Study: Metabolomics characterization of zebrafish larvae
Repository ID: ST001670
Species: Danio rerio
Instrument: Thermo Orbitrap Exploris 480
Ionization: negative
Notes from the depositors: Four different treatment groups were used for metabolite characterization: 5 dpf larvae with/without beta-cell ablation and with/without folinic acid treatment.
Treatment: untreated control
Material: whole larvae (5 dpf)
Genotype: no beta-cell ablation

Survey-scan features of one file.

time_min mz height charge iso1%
2.83 78.919 4.9e5 - -
2.83 251.059 4.8e5 - -
2.83 264.091 4.6e5 1 12
2.83 378.168 3.9e5 - -
2.83 265.075 3.7e5 - -
2.83 378.069 2.5e5 - -
2.83 246.073 2.2e5 - -
2.83 291.145 1.8e5 - -
2.83 241.073 1.5e5 - -
2.83 233.030 1.4e5 - -
2.83 297.057 1.3e5 - -
2.83 200.056 1.3e5 - -
2.83 189.528 1.3e5 - -
2.83 237.088 1.3e5 - -
2.83 236.093 1.2e5 - -
2.83 406.154 1.0e5 - -
2.83 224.026 8.5e4 - -
2.83 146.908 7.1e4 - -
2.83 477.590 7.1e4 - -
2.83 643.089 6.1e4 - -
2.84 79.030 5.7e5 - -
2.84 255.078 5.5e5 1 11
2.84 217.108 3.9e5 - -
2.84 319.140 2.9e5 - -
2.84 114.936 2.3e5 - -
2.84 280.119 1.7e5 - -
2.84 106.041 1.6e5 - -
2.84 257.102 9.4e4 - -
2.84 201.113 9.3e4 - -
2.84 128.018 9.0e4 - -
2.84 259.100 8.9e4 - -
2.84 143.071 8.6e4 - -
2.84 471.071 8.5e4 - -
2.84 226.065 7.8e4 - -
2.84 390.138 7.8e4 - -
2.84 105.038 7.7e4 - -
2.84 127.897 7.5e4 - -
2.84 139.004 7.2e4 - -
2.85 193.035 4.2e5 - -
2.85 123.902 3.9e5 - -
2.85 297.088 3.1e5 - -
2.85 228.084 3.1e5 - -
2.85 343.149 3.0e5 2 42
2.85 271.040 2.4e5 - -
2.85 212.835 2.2e5 - -
2.85 214.833 2.0e5 - -
2.85 444.123 1.8e5 - -
2.85 200.104 1.2e5 - -
2.85 296.096 1.2e5 - -
2.85 286.204 1.1e5 - -
2.85 457.174 1.0e5 - -
2.85 447.260 9.9e4 - -
2.85 591.354 9.3e4 - -
2.85 413.182 9.2e4 - -
2.85 286.003 8.7e4 - -
2.85 221.073 8.1e4 - -
2.85 201.077 7.8e4 - -
2.85 313.159 7.5e4 - -
2.85 405.213 7.5e4 - -
2.85 175.025 6.6e4 - -
2.85 431.229 6.0e4 - -
2.85 332.154 5.9e4 - -
2.85 313.130 5.9e4 - -
2.86 97.029 4.8e5 - -
2.86 529.786 4.5e5 - -
2.86 282.081 2.8e5 - -
2.86 529.284 2.5e5 - -
2.86 245.103 2.3e5 - -
2.86 125.900 2.0e5 - -
2.86 157.051 2.0e5 - -
2.86 192.067 2.0e5 - -
2.86 230.013 1.8e5 - -
2.86 322.123 1.8e5 - -
2.86 589.338 1.7e5 - -
2.86 578.134 1.4e5 - -
2.86 196.141 1.3e5 - -
2.86 223.798 1.2e5 - -
2.86 342.141 1.1e5 - -
2.86 221.800 9.3e4 - -
2.86 417.213 8.8e4 - -
2.86 182.004 8.7e4 - -
2.86 233.103 8.7e4 - -
2.86 215.129 8.2e4 - -
2.86 216.830 7.8e4 - -
2.86 810.525 7.7e4 - -
2.86 301.130 7.4e4 - -
2.86 377.218 6.0e4 - -
2.87 206.082 5.4e5 - -
2.87 113.024 2.9e5 - -
2.87 211.098 2.1e5 - -
2.87 204.104 2.1e5 - -
2.87 358.670 1.7e5 2 66
2.87 257.049 1.7e5 - -
2.87 375.142 1.7e5 - -
2.87 319.176 1.6e5 - -
2.87 75.009 1.5e5 - -
2.87 267.056 1.5e5 - -
2.87 252.091 1.3e5 - -
2.87 202.108 1.2e5 - -
2.87 215.092 1.1e5 - -
